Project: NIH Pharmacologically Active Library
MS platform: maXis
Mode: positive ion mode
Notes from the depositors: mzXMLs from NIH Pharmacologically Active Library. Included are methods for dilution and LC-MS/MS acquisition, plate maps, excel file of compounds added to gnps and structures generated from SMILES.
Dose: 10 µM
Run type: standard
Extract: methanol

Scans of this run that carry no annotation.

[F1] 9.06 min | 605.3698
#peak_mz	intensity
122.0943	138
128.9553	138
162.0936	86
236.1249	102
259.2134	107
310.1856	81
348.2260	98
439.2209	100
464.6526	100
495.2928	100
496.2627	86
507.5645	102
520.4066	93
537.3882	999
537.4608	79
538.3953	379
539.3926	148
540.3923	91
562.4227	95
563.4285	112
564.3785	98
565.4429	88
567.2655	102
567.4503	86
569.4683	91
602.4003	93
602.4810	86
603.8618	102

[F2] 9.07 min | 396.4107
#peak_mz	intensity
120.0859	999
121.1001	419
121.9074	430
131.1639	549
144.1370	469
147.1105	459
172.1115	369
177.1429	369
178.1537	519
185.1197	439
196.1133	360
217.1749	459
224.1349	529
231.1961	410
236.1279	439
238.1539	480
259.0948	400
277.1411	489
284.3024	469
288.9949	369
294.2121	430
296.1202	380
325.7690	439
338.1966	380
340.3600	439
341.3521	439
349.1663	369
352.1704	369

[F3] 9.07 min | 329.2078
#peak_mz	intensity
91.0594	464
126.9134	368
126.9807	376
132.9663	687
134.9405	376
140.9339	392
140.9915	392
162.9362	623
164.9312	408
164.9369	352
166.9287	296
167.0367	304
169.0181	456
180.9461	631
183.9490	328
186.0851	416
193.0537	456
197.0649	392
202.9450	400
202.9733	352
204.9745	376
216.9782	783
219.0605	408
222.9990	296
236.1432	304
240.0991	352
240.2669	999
257.7414	360

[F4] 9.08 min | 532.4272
#peak_mz	intensity
46.0643	37
57.9654	34
60.9223	37
78.0874	40
86.0033	34
89.0064	54
95.0934	40
104.9992	87
106.9784	35
107.0875	37
113.1313	32
115.0210	333
117.0235	32
132.0863	32
133.0319	67
135.0305	33
135.0999	33
142.9660	34
143.0155	999
145.0367	40
146.0140	36
161.0282	73
181.8733	33
363.2065	33
369.2077	53
385.1654	37
424.9677	39
491.3463	37

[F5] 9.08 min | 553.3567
#peak_mz	intensity
108.0785	323
111.1143	369
184.1130	400
199.0871	346
215.0809	315
224.2011	330
268.1264	307
271.2807	369
279.1823	300
297.3232	323
298.3576	307
312.1690	561
315.1794	330
362.2134	369
371.2083	323
372.2406	353
375.2499	300
461.3971	300
503.8086	323
504.3359	307
509.3695	315
550.3259	300
550.6229	999
550.7159	407
551.3521	592
551.4125	492
551.5523	315
551.6278	300

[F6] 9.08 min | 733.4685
#peak_mz	intensity
67.9580	534
150.1313	545
159.0767	534
164.8392	575
171.0813	514
174.0726	524
186.1255	494
196.0963	807
206.0871	464
207.0988	948
207.1178	514
245.1522	484
261.0753	777
279.0860	746
298.0940	555
353.1587	858
450.1792	494
482.3261	474
507.2823	616
556.8752	464
561.3443	726
618.3757	585
621.3508	585
671.4837	464
673.4725	999
730.8306	555
731.5828	474
731.6125	494

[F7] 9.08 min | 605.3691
#peak_mz	intensity
104.9724	104
111.1185	121
149.1379	121
185.0410	129
251.1816	90
264.0259	110
302.2305	113
344.1999	96
359.8762	144
362.1339	98
366.3313	90
371.3195	101
381.4168	124
408.3235	104
425.1769	118
439.2036	149
519.3666	98
533.3762	101
537.3950	999
538.3988	597
539.3948	203
541.3860	90
559.4239	107
567.4442	127
602.3604	98
602.4456	163
603.4845	115
603.5756	104

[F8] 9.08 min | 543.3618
#peak_mz	intensity
93.0703	232
128.9891	246
155.0187	209
162.9347	205
163.9358	362
181.9485	251
188.9794	288
222.9713	214
226.9813	218
231.0073	214
232.9987	256
235.0095	414
236.9786	232
243.1121	270
253.8796	205
260.2138	237
303.0927	256
329.1103	288
340.9580	209
357.1402	209
371.2083	339
418.1469	209
471.2741	209
501.3589	237
540.3907	999
540.5303	316
541.3976	246
541.5374	260

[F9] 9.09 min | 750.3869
#peak_mz	intensity
98.0607	121
214.0808	118
223.0790	108
228.0768	118
251.0492	108
266.1777	130
273.1887	133
295.2060	108
374.2864	111
385.1849	116
431.1735	116
480.3000	125
487.1820	113
537.4044	197
558.3510	153
623.1315	128
666.5149	116
686.6076	133
688.5148	155
693.3502	352
694.3638	116
709.3711	999
709.5191	111
710.3758	507
710.4844	118
711.3814	856
712.3812	167
713.3813	162

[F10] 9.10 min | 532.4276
#peak_mz	intensity
46.9139	71
58.0638	51
89.0059	71
91.0011	60
96.0918	55
97.1012	51
105.0002	224
106.0032	62
114.9037	69
115.0210	331
123.0107	61
128.0615	58
134.0308	57
135.0374	51
135.1229	51
143.0163	999
143.9026	55
144.0173	182
159.1219	51
161.0268	101
162.0359	71
175.1428	83
177.0260	49
243.1150	69
330.2092	53
360.8960	50
465.8666	52
530.4581	60

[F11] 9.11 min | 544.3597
#peak_mz	intensity
134.9425	449
139.8746	550
146.9340	449
162.9360	489
164.9445	520
180.9456	999
182.9390	693
190.9435	540
202.9714	560
205.0083	530
219.0001	734
220.9740	979
222.9715	856
232.0011	510
234.9560	948
236.9740	591
240.9598	520
246.0191	479
247.0298	775
275.0530	520
277.0588	489
278.2284	469
329.1019	673
331.1206	744
404.1391	550
413.3984	550
509.1530	581
542.5455	459

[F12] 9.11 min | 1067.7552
#peak_mz	intensity
123.1117	84
160.9322	73
216.9294	94
220.9790	96
273.1194	74
285.0222	106
305.7595	78
306.8777	81
313.1783	380
314.1832	109
315.1873	106
316.1799	78
369.2051	78
436.4961	73
499.8533	86
537.3889	416
537.7469	81
538.3924	226
538.4003	81
539.3950	114
540.3995	76
551.4155	300
552.4116	102
553.3748	999
554.3769	414
555.2742	81
555.3698	545
557.3787	111

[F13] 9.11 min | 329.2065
#peak_mz	intensity
89.0026	433
116.9282	672
118.0657	451
127.9152	380
134.9367	442
144.9359	380
145.9152	362
146.9364	424
148.9160	389
160.9524	362
162.9370	539
163.9382	362
164.9318	875
166.8177	371
166.9209	407
174.9427	460
180.9477	999
182.9382	442
196.9192	407
201.9279	398
204.9855	398
208.9772	663
222.9914	451
230.9826	530
243.1677	371
258.9725	398
274.7533	469
289.1296	371

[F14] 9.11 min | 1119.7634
#peak_mz	intensity
108.9471	66
158.9637	55
221.9713	46
237.0029	50
259.1726	71
329.1973	50
343.8820	55
365.1243	49
442.2703	62
501.4521	51
503.2003	55
530.8643	64
535.4313	47
535.9254	60
536.8704	45
537.2347	47
537.3004	55
537.3938	999
538.3054	46
538.4021	537
539.3254	59
539.3969	201
548.8813	69
553.3810	47
605.5344	53
609.4116	78
707.4523	55
1115.8639	63

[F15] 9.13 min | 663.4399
#peak_mz	intensity
119.0887	61
121.0590	70
136.1074	57
141.0919	61
147.0740	59
179.1695	59
213.0596	60
215.0894	65
289.1064	132
345.1593	387
346.1679	104
383.1461	104
397.2702	58
401.2169	131
439.2001	351
440.2111	88
495.2662	722
496.2650	238
551.3249	897
551.5096	61
552.2197	74
552.3345	408
553.3313	133
607.3898	999
608.3899	390
609.3915	77
619.3208	59
663.4469	303

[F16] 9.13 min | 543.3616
#peak_mz	intensity
53.0680	183
111.1205	214
134.9352	261
149.1347	255
153.1630	161
159.0039	161
162.9360	438
179.9376	180
180.9426	211
184.9135	164
208.9685	287
216.9843	259
218.9966	189
223.9774	205
224.9897	186
227.1760	161
231.0019	243
231.9967	280
242.1012	161
254.9778	252
275.0521	221
287.0551	230
307.1043	164
329.1018	558
331.1108	548
540.3929	999
541.3947	583
541.4260	202

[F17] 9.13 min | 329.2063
#peak_mz	intensity
51.9817	172
91.0535	159
112.9893	165
116.9319	175
118.9243	305
134.9428	435
135.9827	162
140.9847	188
146.9389	250
148.9331	188
152.9500	175
162.9336	655
164.9393	295
169.0074	250
170.9787	289
174.9269	162
180.9451	999
182.0597	191
182.9390	279
198.1276	169
206.9779	188
216.9792	399
218.9983	169
228.8772	165
232.9897	182
234.9635	169
240.2744	172
285.0860	198

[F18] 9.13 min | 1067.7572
#peak_mz	intensity
57.9153	51
110.9695	60
115.0232	55
143.0198	82
145.1828	58
163.1491	61
190.0533	72
263.1950	87
265.1102	55
281.0441	62
313.1803	340
314.1813	90
329.0961	53
329.2042	67
332.1796	55
411.7933	53
447.1643	55
511.1675	56
534.3460	64
537.3928	267
538.3964	141
543.8845	60
551.4109	108
552.8566	79
553.3743	999
554.3790	233
555.3771	206
556.3856	70

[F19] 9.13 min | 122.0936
#peak_mz	intensity
85.8685	351
100.1132	45
106.0650	999
107.0705	405
108.0763	468

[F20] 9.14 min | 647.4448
#peak_mz	intensity
105.0702	95
117.0729	107
121.0998	157
122.0940	85
131.0832	171
147.1186	365
174.1407	85
187.9137	115
189.1720	121
231.1018	101
235.0509	79
240.9628	79
246.9846	101
249.9746	81
257.1404	95
273.1062	87
276.1539	109
291.1115	411
319.3340	89
329.1106	79
347.1759	205
348.1787	173
357.3466	95
385.2509	91
441.2907	199
537.3889	175
593.4098	81
647.4533	999

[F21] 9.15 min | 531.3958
#peak_mz	intensity
57.9229	41
81.0469	35
88.0084	38
88.9670	47
89.0039	43
95.0314	39
105.0000	508
106.9969	39
115.0223	146
121.0298	41
123.0110	59
125.0078	41
132.1664	45
133.1062	38
134.0955	47
135.1092	37
143.0170	999
143.0731	38
145.0112	53
151.1500	35
159.0093	59
161.0250	65
162.0318	35
167.0854	36
177.0194	82
255.1889	35
303.1066	42
345.2108	46

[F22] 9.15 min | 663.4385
#peak_mz	intensity
221.0858	40
289.0979	87
308.1136	44
345.1600	277
346.1620	57
348.2887	40
383.1396	108
384.9546	51
399.2130	42
401.2236	78
439.2017	296
439.3205	40
495.2645	472
496.2659	153
497.2737	66
503.3174	53
551.3270	999
552.3321	208
553.3445	81
554.3441	63
578.2168	43
596.7024	45
607.3913	451
608.3947	158
609.4073	46
612.8006	40
619.3365	40
663.4468	282

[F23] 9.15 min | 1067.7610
#peak_mz	intensity
111.1081	42
137.1411	50
143.0138	73
163.0705	40
235.0004	58
280.8376	40
299.0624	43
307.8865	41
313.1794	759
314.1823	68
459.2662	40
467.7722	57
468.2760	40
475.1059	52
475.7178	44
537.3921	320
538.3998	102
539.3849	54
544.3665	42
548.3738	40
551.3969	153
552.3540	69
552.4059	64
552.8659	67
553.3828	999
554.3880	360
555.3754	193
558.4901	40

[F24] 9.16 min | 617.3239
#peak_mz	intensity
162.9328	139
168.9357	170
178.9244	90
180.9449	200
181.0502	98
182.9391	136
202.9714	160
204.9515	98
216.9805	124
222.9514	85
222.9790	159
223.0003	84
230.9929	104
233.0127	128
240.9593	999
241.9591	82
242.9585	264
261.0415	102
273.0406	101
329.1072	227
331.0529	78
409.1467	290
410.1510	100
411.1460	107
577.3322	417
578.3369	94
579.3351	238
580.3288	82

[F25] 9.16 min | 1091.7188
#peak_mz	intensity
117.1291	34
143.0153	68
233.1581	36
237.8804	31
240.9581	220
242.9545	68
248.2440	31
287.2783	32
409.1461	255
410.1430	106
411.1451	273
412.1516	58
413.1402	42
416.7727	37
425.1934	33
497.5159	34
537.3924	102
538.3892	39
543.3703	53
577.3321	999
578.3374	541
579.3331	626
579.4366	31
580.3339	148
580.4588	34
581.3231	73
664.4467	37
684.4711	38

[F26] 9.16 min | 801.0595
#peak_mz	intensity
180.9488	339
218.9988	873
219.1737	337
234.9563	323
303.0696	285
329.1110	805
331.1080	525
403.1431	579
423.1633	283
439.1161	269
459.2761	431
460.2766	592
460.7816	288
509.1526	536
511.1492	269
537.3941	299
543.3691	692
543.8751	463
544.3705	942
544.8696	576
677.3325	320
678.3355	355
679.3306	302
681.3219	245
749.3588	999
750.3652	482
751.3571	671
752.3545	514

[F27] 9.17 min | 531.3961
#peak_mz	intensity
103.8661	39
105.0006	999
106.0029	100
106.9970	137
109.1032	36
113.1304	43
115.0203	201
117.1184	40
123.0099	64
127.1467	50
129.0344	40
133.0328	47
135.1114	36
143.0151	833
143.0427	37
144.0224	55
145.0146	69
159.0074	71
161.0260	168
162.0378	37
169.1915	40
177.0204	85
189.0973	36
203.1150	43
235.0067	39
273.1889	87
345.2065	40
529.4413	49

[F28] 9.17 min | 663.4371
#peak_mz	intensity
121.0146	100
153.1042	102
182.9380	102
195.0805	92
197.9319	88
218.9720	83
289.0986	88
290.1041	135
345.1631	270
346.1665	82
363.1709	112
383.1419	165
401.2246	141
403.0961	80
439.2019	466
440.2109	185
444.6938	80
495.2684	977
496.2685	436
497.2664	90
551.3259	999
552.2121	109
552.3264	616
553.3247	85
607.3939	832
608.3920	291
626.3209	82
663.4455	718

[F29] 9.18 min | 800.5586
#peak_mz	intensity
180.9472	298
216.9850	188
218.9981	230
220.9786	176
230.9997	176
233.0085	172
234.9561	170
236.9843	186
329.1086	168
330.1175	164
331.1089	196
375.1853	164
376.6791	178
403.1438	268
405.1399	252
459.2841	346
459.7722	238
509.1553	228
543.3734	999
543.8754	803
544.3713	238
544.8693	386
581.1667	160
677.3405	198
749.3628	602
750.3643	228
751.3650	539
752.3638	420

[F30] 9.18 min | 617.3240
#peak_mz	intensity
95.0897	143
146.9367	163
162.9131	165
162.9339	190
168.9389	317
180.9482	317
182.9416	192
186.9479	245
202.9659	139
216.9814	257
218.9652	174
218.9967	190
220.9776	176
224.9428	151
231.0028	241
233.0104	174
234.9923	333
240.9581	999
242.9555	607
245.0103	161
259.0327	192
329.1066	355
409.1443	417
411.1407	229
577.3316	609
578.3369	210
579.3277	313
580.3411	131

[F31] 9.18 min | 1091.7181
#peak_mz	intensity
143.0143	30
206.1787	31
240.9579	226
242.9570	187
329.2139	32
409.1439	417
410.1466	86
411.1453	146
412.1327	46
413.1337	32
515.4147	32
537.3993	60
538.3843	38
577.3348	999
578.3389	408
579.3333	672
580.3365	157
581.3356	54
582.3309	31

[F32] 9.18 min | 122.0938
#peak_mz	intensity
92.0497	331
106.0602	295
107.0719	999
108.0765	394

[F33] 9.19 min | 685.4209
#peak_mz	intensity
138.0611	495
173.1024	333
174.1226	363
204.1574	495
206.2245	323
210.1906	383
216.9796	383
222.9811	797
230.1320	383
232.9212	585
242.9572	333
244.7568	343
393.2112	555
403.2040	373
438.1243	333
439.4478	363
450.1754	383
504.9802	373
526.4856	343
537.3876	999
538.1819	373
538.4066	797
539.3890	393
590.0847	363
597.4372	323
612.6138	343
665.4942	424
676.3981	333

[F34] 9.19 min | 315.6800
#peak_mz	intensity
116.9266	380
118.9259	130
122.9180	445
146.9630	554
148.9288	760
156.0089	271
162.9343	999
163.1085	391
167.0646	489
169.0126	315
176.0845	467
180.9403	141
205.0710	489
216.0860	348
216.9646	261
220.9760	358
225.1377	434
226.1572	337
240.0955	261
259.0334	456
268.1066	326
274.1400	543
284.1056	185
313.3620	315

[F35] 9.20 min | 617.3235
#peak_mz	intensity
134.9385	218
162.9330	241
170.9349	145
181.0494	246
186.9497	139
196.9388	152
202.9551	137
216.9794	145
219.0018	228
220.9856	231
222.9470	139
222.9807	152
232.9933	190
240.9583	999
241.9599	166
242.9581	448
245.0135	156
273.0451	171
275.0363	156
329.1047	245
331.1044	160
333.1349	134
346.1409	162
409.1472	500
411.1375	194
577.3325	638
578.3400	190
579.3231	254

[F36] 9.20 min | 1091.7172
#peak_mz	intensity
143.0141	39
168.9350	40
240.9574	248
242.9568	137
409.1440	320
410.1527	75
411.1427	128
412.1423	47
521.0004	31
532.9438	31
537.3912	74
538.3988	45
555.3540	33
577.3322	999
578.3351	483
579.3311	522
580.3287	143
581.3345	47

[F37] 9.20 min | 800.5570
#peak_mz	intensity
180.9487	149
221.0033	149
222.9934	145
234.9527	303
263.0406	160
275.0478	149
329.1100	369
331.1016	267
331.1298	151
377.1719	189
421.1559	145
459.2787	311
459.7869	448
460.2739	156
509.1602	201
537.3857	346
543.3719	999
543.8690	421
544.3726	321
544.8685	520
545.3689	228
545.8792	189
677.3250	323
680.3392	185
749.3596	638
750.3569	176
751.3555	307
752.3602	280

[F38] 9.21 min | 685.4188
#peak_mz	intensity
114.1284	230
131.9147	166
154.1252	359
163.1186	359
172.0876	269
173.0681	230
175.0849	346
202.9757	224
209.8759	314
216.9881	262
230.1950	230
231.0080	442
253.1980	205
387.2303	262
399.4353	301
403.1274	282
434.1208	327
440.1888	237
477.3205	243
507.3213	173
537.3899	999
537.7932	179
538.4067	487
621.4279	230
648.4185	237
682.3708	192
682.5762	186
683.4123	262

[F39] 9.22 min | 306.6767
#peak_mz	intensity
48.9630	445
98.9733	504
110.0760	554
116.9308	554
122.9466	445
128.0435	594
131.9398	455
134.9417	425
141.9277	445
143.9886	445
144.9383	870
153.0201	534
159.9338	425
162.9348	999
162.9763	425
164.9321	415
166.9565	583
180.9454	514
187.9655	425
193.9336	504
208.9713	811
211.8643	594
212.2425	603
221.9890	445
243.0063	465
248.1716	623
262.1435	425
304.3028	524

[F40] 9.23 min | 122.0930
#peak_mz	intensity
106.0646	690
106.0826	341
107.0695	999
119.9983	262

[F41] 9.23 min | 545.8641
#peak_mz	intensity
116.9272	259
134.9428	555
156.8652	278
162.9348	999
164.9315	259
180.9426	356
182.9440	379
192.9632	379
201.0632	278
204.9997	351
216.9808	402
218.9992	518
220.9824	467
222.9976	564
230.9978	412
233.0089	541
234.9540	555
236.9475	356
240.9557	338
249.0149	287
263.0433	291
289.0574	389
329.1060	809
331.1108	537
331.1179	846
403.1591	268
404.1450	310
509.1507	278

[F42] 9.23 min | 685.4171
#peak_mz	intensity
149.8605	571
171.0968	483
173.0811	461
175.0796	373
181.0473	560
231.0049	417
233.1517	472
256.9457	362
302.9502	428
313.1752	538
314.2116	472
316.8065	516
335.8864	450
373.2354	406
419.2259	395
420.0169	450
453.4320	373
490.2831	384
497.2488	461
537.3992	999
538.3887	637
538.4313	505
595.0205	362
622.7829	417
628.1091	384
629.3626	362
682.4480	461
683.4368	406

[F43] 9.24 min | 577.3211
#peak_mz	intensity
110.9150	276
115.0211	188
116.9352	280
123.1123	180
129.9855	210
133.0992	175
165.1689	206
168.9429	535
170.9393	232
186.9434	486
186.9523	202
197.0282	219
198.9418	197
214.9115	171
219.9831	210
222.9506	390
224.9467	232
240.9598	999
241.9640	219
242.8855	232
242.9599	285
322.0252	180
409.1382	342
411.1383	215
434.1873	210
475.3008	219
482.7718	197
575.3762	193

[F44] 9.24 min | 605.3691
#peak_mz	intensity
113.8989	154
155.0111	164
162.9332	119
180.9430	140
182.9478	164
188.9875	196
193.0588	154
195.9513	154
213.9496	143
216.9852	115
218.9717	115
220.9761	136
234.9545	122
249.9748	182
252.9665	178
261.0459	122
261.1359	220
286.7251	157
293.7508	112
331.1115	168
366.0340	126
379.7314	178
383.1405	133
509.3453	147
535.4142	122
537.3945	999
538.4048	206
539.4038	206

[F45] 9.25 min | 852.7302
#peak_mz	intensity
108.0474	312
110.1157	425
115.0195	369
143.0149	999
144.0173	319
150.9982	333
161.0257	283
163.1085	354
169.0877	347
177.1116	326
216.9881	333
218.9953	290
228.1973	383
313.0310	347
329.2065	744
335.7115	369
337.1024	312
338.3377	326
470.7295	283
501.8401	347
537.3811	439
585.4081	333
599.3810	347
600.3394	283
619.3261	298
752.4897	305
807.9623	290
850.2325	298

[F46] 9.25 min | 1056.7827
#peak_mz	intensity
537.3941	999
538.3968	761
539.3941	432
540.3964	107

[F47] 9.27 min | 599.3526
#peak_mz	intensity
110.9723	283
126.9517	125
132.9821	125
144.9634	394
146.0836	148
162.9741	184
174.9769	132
176.9545	148
198.9689	132
199.9754	132
216.9827	851
217.9942	132
218.9845	202
219.0193	132
234.9936	604
237.0152	161
253.0067	374
254.0094	132
302.0987	135
309.2182	158
329.1034	130
385.1696	999
386.1779	604
403.1809	737
404.1833	272
405.1841	135
446.4618	132
599.3591	275

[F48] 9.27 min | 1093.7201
#peak_mz	intensity
219.0200	48
240.7467	61
240.9579	327
242.9544	161
345.6782	48
369.1931	53
369.2004	46
405.2178	43
409.1462	229
410.1497	166
411.1429	198
412.1510	108
413.1534	46
451.1929	40
469.2062	41
535.3923	48
542.4039	41
543.9078	42
549.3850	41
551.3696	43
577.3344	999
578.3315	441
579.3301	465
579.4212	59
580.3323	173
581.3250	233
583.3797	120
584.3799	54

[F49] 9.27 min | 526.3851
#peak_mz	intensity
110.1075	233
128.9854	362
146.9975	237
148.9992	204
157.9065	212
160.9650	204
182.9917	246
183.9945	404
192.0341	196
194.0196	229
201.0032	433
202.0063	329
211.0013	337
211.1147	216
219.0183	999
220.0147	412
237.0283	366
239.0296	329
296.1298	221
315.1650	225
331.1068	250
369.1850	304
370.1913	275
387.2052	312
388.2061	216
405.2198	258
475.2049	212
493.7489	200

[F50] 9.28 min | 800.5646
#peak_mz	intensity
180.9429	478
216.9801	446
225.1586	319
231.0010	478
234.9593	319
332.1472	308
338.1825	399
340.9718	361
346.1854	330
385.1687	462
386.1721	356
401.1667	356
417.1543	452
422.7689	505
423.2826	478
458.2899	457
507.1823	308
537.3799	388
542.3837	999
542.8760	670
543.3736	967
543.8510	526
544.3636	462
583.3197	324
677.3517	340
679.3404	414
750.3632	308
751.3455	324

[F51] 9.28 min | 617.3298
#peak_mz	intensity
136.9364	270
144.9626	380
148.9361	440
162.9334	536
180.9424	555
198.9690	325
211.0248	266
216.9799	999
217.9879	362
223.0936	463
224.9406	270
234.9923	440
240.9561	701
241.9632	431
242.9547	536
243.1678	335
273.0418	559
329.1153	467
385.1692	344
385.1846	578
401.1716	312
403.1680	270
406.2126	335
409.1452	293
545.2595	266
577.3284	518
578.3250	564
579.3337	477
